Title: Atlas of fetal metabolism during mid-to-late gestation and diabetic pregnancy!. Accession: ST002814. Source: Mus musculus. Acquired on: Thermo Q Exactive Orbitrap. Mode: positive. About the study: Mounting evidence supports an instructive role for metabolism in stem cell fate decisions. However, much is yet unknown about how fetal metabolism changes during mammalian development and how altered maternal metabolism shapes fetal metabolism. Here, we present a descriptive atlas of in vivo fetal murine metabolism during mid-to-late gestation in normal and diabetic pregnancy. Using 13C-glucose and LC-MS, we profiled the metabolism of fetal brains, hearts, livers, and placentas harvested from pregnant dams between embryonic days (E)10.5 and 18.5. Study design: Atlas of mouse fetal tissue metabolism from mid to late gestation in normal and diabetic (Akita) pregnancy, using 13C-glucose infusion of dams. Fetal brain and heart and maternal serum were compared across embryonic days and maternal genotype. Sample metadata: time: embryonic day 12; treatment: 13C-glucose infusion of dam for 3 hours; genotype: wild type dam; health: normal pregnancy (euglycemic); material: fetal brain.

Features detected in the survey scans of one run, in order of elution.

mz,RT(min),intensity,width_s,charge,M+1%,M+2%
586.973,9.63,6.9e4,22,1,21,-
576.013,9.63,6.4e4,19,1,33,-
136.051,9.63,5.9e4,19,-,-,-
383.215,9.63,5.5e4,192,1,25,-
97.991,9.63,5.4e4,38,-,-,-
257.148,9.63,4.6e4,285,-,-,-
589.007,9.63,4.0e4,22,-,-,-
532.978,9.63,3.9e4,22,1,54,-
280.112,9.63,3.6e4,19,-,-,-
709.645,9.63,3.5e4,28,-,-,-
160.096,9.63,3.4e4,445,-,-,-
380.189,9.63,3.2e4,379,-,-,-
534.985,9.63,3.1e4,22,-,-,-
142.086,9.63,3.0e4,319,-,-,-
508.031,9.63,2.6e4,16,-,-,-
545.946,9.63,2.5e4,22,-,-,-
212.342,9.63,2.1e4,25,-,-,-
160.043,9.63,1.9e4,13,-,-,-
136.056,9.63,1.6e4,13,-,-,-
281.116,9.63,1.5e4,13,-,-,-
226.106,9.63,1.5e4,94,-,-,-
394.187,9.63,1.3e4,105,-,-,-
158.096,9.63,1.2e4,139,-,-,-
439.208,9.63,1.2e4,25,-,-,-
417.159,9.63,1.2e4,13,-,-,-
114.055,9.63,1.1e4,428,-,-,-
201.123,9.63,1.0e4,19,-,-,-
212.129,9.68,2.2e5,32,1,7,-
242.641,9.68,1.8e5,22,2,19,-
261.036,9.68,1.7e5,22,1,23,19
136.061,9.68,1.0e5,99,-,-,-
225.015,9.68,8.2e4,22,1,26,-
319.112,9.68,6.4e4,16,-,-,-
284.082,9.68,5.8e4,19,-,-,-
281.072,9.68,5.1e4,19,-,-,-
199.032,9.68,3.3e4,25,-,-,-
768.029,9.68,2.6e4,16,-,-,-
372.543,9.68,2.4e4,16,-,-,-
258.661,9.68,2.3e4,22,-,-,-
567.967,9.68,2.1e4,28,-,-,-
228.025,9.68,2.0e4,19,-,-,-
244.029,9.68,1.8e4,16,-,-,-
282.075,9.68,1.8e4,13,-,-,-
195.976,9.68,1.6e4,13,-,-,-
201.111,9.68,1.4e4,166,-,-,-
772.037,9.68,1.4e4,16,-,-,-
484.274,9.68,1.3e4,13,-,-,-
206.101,9.68,1.3e4,44,-,-,-
118.100,9.68,1.1e4,88,-,-,-
551.950,9.74,7.7e4,35,1,38,-
744.079,9.74,6.8e4,22,1,24,-
212.175,9.74,4.7e4,81,-,-,-
283.017,9.74,4.7e4,22,-,-,-
828.253,9.74,4.2e4,42,-,-,-
621.065,9.74,4.1e4,32,1,48,-
247.092,9.74,2.5e4,35,-,-,-
750.065,9.74,2.2e4,22,-,-,-
719.087,9.74,2.1e4,35,-,-,-
211.847,9.74,1.9e4,115,-,-,-
741.056,9.74,1.4e4,16,-,-,-
180.101,9.74,1.3e4,48,-,-,-
127.038,9.74,1.2e4,16,-,-,-
229.198,9.74,1.0e4,32,-,-,-
220.181,9.74,1.0e4,32,-,-,-
212.125,9.79,1.5e5,13,1,10,-
277.102,9.79,1.4e5,16,1,17,-
290.144,9.79,5.5e4,22,-,-,-
212.138,9.79,4.3e4,22,-,-,-
221.148,9.79,3.8e4,29,-,-,-
710.648,9.79,2.4e4,32,-,-,-
828.420,9.79,2.3e4,58,-,-,-
145.097,9.79,1.8e4,68,-,-,-
216.122,9.79,1.0e4,19,-,-,-
276.154,9.84,1.9e5,26,1,13,-
131.117,9.84,1.8e5,29,1,15,24
649.926,9.84,2.5e4,38,-,-,-
212.340,9.84,1.7e4,83,-,-,-
351.067,9.84,1.5e4,16,-,-,-
386.230,9.84,1.4e4,19,-,-,-
208.190,9.84,1.4e4,200,-,-,-
115.094,9.84,1.1e4,150,-,-,-
287.086,9.90,4.2e4,16,-,-,-
350.154,9.90,3.0e4,16,-,-,-
292.008,9.90,2.8e4,19,-,-,-
305.078,9.90,2.2e4,13,-,-,-
567.928,9.90,1.5e4,28,-,-,-
612.178,9.90,1.2e4,13,-,-,-
475.201,9.95,1.2e5,23,1,22,-
290.097,9.95,1.2e5,23,1,13,-
336.138,9.95,8.1e4,16,-,-,-
142.947,9.95,6.1e4,19,-,-,-
516.183,9.95,5.4e4,16,-,-,-
488.162,9.95,4.8e4,16,-,-,-
308.107,9.95,3.9e4,19,-,-,-
265.055,9.95,3.7e4,22,-,-,-
218.983,9.95,2.0e4,29,-,-,-
158.044,9.95,1.8e4,13,-,-,-
655.166,9.95,1.6e4,16,-,-,-
322.122,9.95,1.4e4,13,-,-,-
343.052,10.00,1.7e5,20,1,13,8
